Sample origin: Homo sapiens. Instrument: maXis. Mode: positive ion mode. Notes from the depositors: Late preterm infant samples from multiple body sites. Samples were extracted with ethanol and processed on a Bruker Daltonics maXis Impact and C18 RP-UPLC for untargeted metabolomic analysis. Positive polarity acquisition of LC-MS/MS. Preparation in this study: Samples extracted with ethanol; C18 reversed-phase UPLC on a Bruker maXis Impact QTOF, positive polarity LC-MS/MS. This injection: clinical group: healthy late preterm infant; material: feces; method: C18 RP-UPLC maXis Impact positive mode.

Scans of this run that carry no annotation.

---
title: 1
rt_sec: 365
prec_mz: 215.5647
peak_mz: [105.035,197.014,179.003,160.992,95.051,77.040,198.021]
I: [100,84,40,14,10,8,7]

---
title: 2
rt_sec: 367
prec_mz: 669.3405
peak_mz: [373.230,391.241,374.236,669.339,355.217,392.243,338.110,337.106,371.214,339.258]
I: [100,34,19,12,10,8,7,6,5,3]

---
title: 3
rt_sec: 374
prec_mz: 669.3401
peak_mz: [373.230,337.108,391.241,355.221,374.233,669.342,338.112,371.214,261.101,392.244]
I: [100,82,30,27,18,17,14,8,6,5]

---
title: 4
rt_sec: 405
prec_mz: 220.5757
peak_mz: [215.026,105.035,197.014,179.004,150.983,95.051,160.992,216.029,77.040,168.993]
I: [100,54,51,37,15,15,11,9,8,8]

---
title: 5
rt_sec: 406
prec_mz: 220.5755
peak_mz: [215.025,105.035,197.015,179.004,150.985,95.051,168.996,160.992,77.040,216.026]
I: [100,87,75,44,17,17,13,11,7,6]

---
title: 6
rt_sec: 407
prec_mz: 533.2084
peak_mz: [105.035,163.077,362.132,503.143,399.116,301.113,521.153,149.063,504.146,400.121]
I: [100,88,65,62,37,24,20,18,17,14]

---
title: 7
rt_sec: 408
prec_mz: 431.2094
peak_mz: [431.208,105.035,163.078,215.023,365.139,149.063,197.014,355.219,337.216]
I: [100,11,6,4,2,2,2,2,2]

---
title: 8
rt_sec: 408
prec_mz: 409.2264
peak_mz: [149.061,243.162,105.035,97.104,150.065,125.097,197.119,244.163,135.081]
I: [100,73,40,11,11,10,8,7,5]

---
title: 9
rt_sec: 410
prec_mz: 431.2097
peak_mz: [431.209,105.034,337.208,163.077,365.139,215.023,253.022,295.091,197.013,355.220]
I: [100,15,13,13,8,8,7,6,5,5]

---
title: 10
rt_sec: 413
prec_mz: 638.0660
peak_mz: [337.209,133.087,355.224,337.109,338.217,365.147,177.117,407.208,451.235,121.067]
I: [100,46,30,29,23,23,23,22,19,18]

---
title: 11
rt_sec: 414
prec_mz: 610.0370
peak_mz: [610.033,608.360,608.024,89.061,133.087,337.107,451.238,247.212,121.066,452.237]
I: [100,26,19,17,15,11,10,9,9,8]

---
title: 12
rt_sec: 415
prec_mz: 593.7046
peak_mz: [133.087,177.116,451.237,89.061,247.208,121.067,221.140,166.095,144.079,291.233]
I: [100,72,71,67,53,47,42,37,37,36]

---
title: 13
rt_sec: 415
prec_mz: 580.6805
peak_mz: [580.683,579.013,578.677,133.088,89.063,451.237,177.114,495.262,407.209,247.211]
I: [100,47,36,20,17,16,15,13,13,11]

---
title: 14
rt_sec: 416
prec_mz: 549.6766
peak_mz: [337.108,133.088,89.062,247.209,338.110,121.066,177.114,233.081,451.236,337.208]
I: [100,43,39,29,28,27,26,23,21,19]

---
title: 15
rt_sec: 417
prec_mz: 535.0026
peak_mz: [89.061,133.087,451.236,121.067,407.207,247.208,495.261,277.100,177.112,105.034]
I: [100,83,64,56,42,41,40,33,28,28]

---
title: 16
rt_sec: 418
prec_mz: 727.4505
peak_mz: [727.446,133.087,247.209,89.062,724.944,291.235,177.114,166.093,724.437,144.080]
I: [100,10,8,7,6,6,6,5,5,4]

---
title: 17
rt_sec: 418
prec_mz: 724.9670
peak_mz: [133.088,247.210,291.234,177.115,89.061,166.092,144.079,451.236,221.141,407.210]
I: [100,72,51,46,41,37,30,25,18,17]

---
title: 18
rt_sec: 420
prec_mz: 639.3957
peak_mz: [639.391,636.383,133.087,636.886,89.062,247.209,121.066,144.079,291.234,177.112]
I: [100,9,9,8,6,5,4,3,3,3]

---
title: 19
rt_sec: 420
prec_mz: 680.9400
peak_mz: [365.140,337.109,366.144,133.088,338.110,89.060,247.207,177.115,291.235,121.066]
I: [100,48,14,10,8,5,5,4,4,3]

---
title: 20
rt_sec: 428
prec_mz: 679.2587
peak_mz: [365.141,337.108,366.143,338.109,367.147,363.252,677.455,133.086]
I: [100,48,23,10,4,4,2,2]

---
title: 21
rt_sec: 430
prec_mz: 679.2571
peak_mz: [365.139,337.108,366.143,338.111,367.146,339.113,357.235]
I: [100,45,21,9,3,2,2]

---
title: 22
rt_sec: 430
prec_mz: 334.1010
peak_mz: [149.061,105.035,150.065,215.025,197.012,106.039]
I: [100,43,13,10,4,3]

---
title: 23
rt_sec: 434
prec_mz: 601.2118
peak_mz: [601.212,381.099,233.081,479.172,133.087,283.266,382.103,480.176,265.256,407.061]
I: [100,21,16,13,8,7,5,4,4,4]

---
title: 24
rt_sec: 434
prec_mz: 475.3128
peak_mz: [475.312,473.350,472.304,472.806,133.088,375.246,89.061]
I: [100,61,22,13,8,6,6]

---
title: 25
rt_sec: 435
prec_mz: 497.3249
peak_mz: [497.324,494.817,494.321,133.086,177.113,357.237,89.061]
I: [100,11,10,9,6,6,5]

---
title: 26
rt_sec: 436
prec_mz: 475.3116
peak_mz: [473.348,475.309,472.301,472.801,105.033,197.016,337.105]
I: [100,44,12,10,3,3,3]

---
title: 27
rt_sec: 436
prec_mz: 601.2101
peak_mz: [601.211,381.097,233.080,479.173,133.087,365.141,407.059,382.106,337.108,89.062]
I: [100,25,21,13,9,9,8,8,7,5]

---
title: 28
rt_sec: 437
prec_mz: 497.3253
peak_mz: [497.325,494.315,494.818,133.087,149.062,105.034,495.328,433.202,89.059,215.030]
I: [100,24,15,12,7,7,6,6,6,5]

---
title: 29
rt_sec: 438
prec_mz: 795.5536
peak_mz: [795.553,184.075,792.598,133.089,793.534,337.110,793.610]
I: [100,1,1,1,1,1,1]

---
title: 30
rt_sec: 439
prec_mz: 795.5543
peak_mz: [795.555,337.109,184.074,133.087]
I: [100,2,2,1]
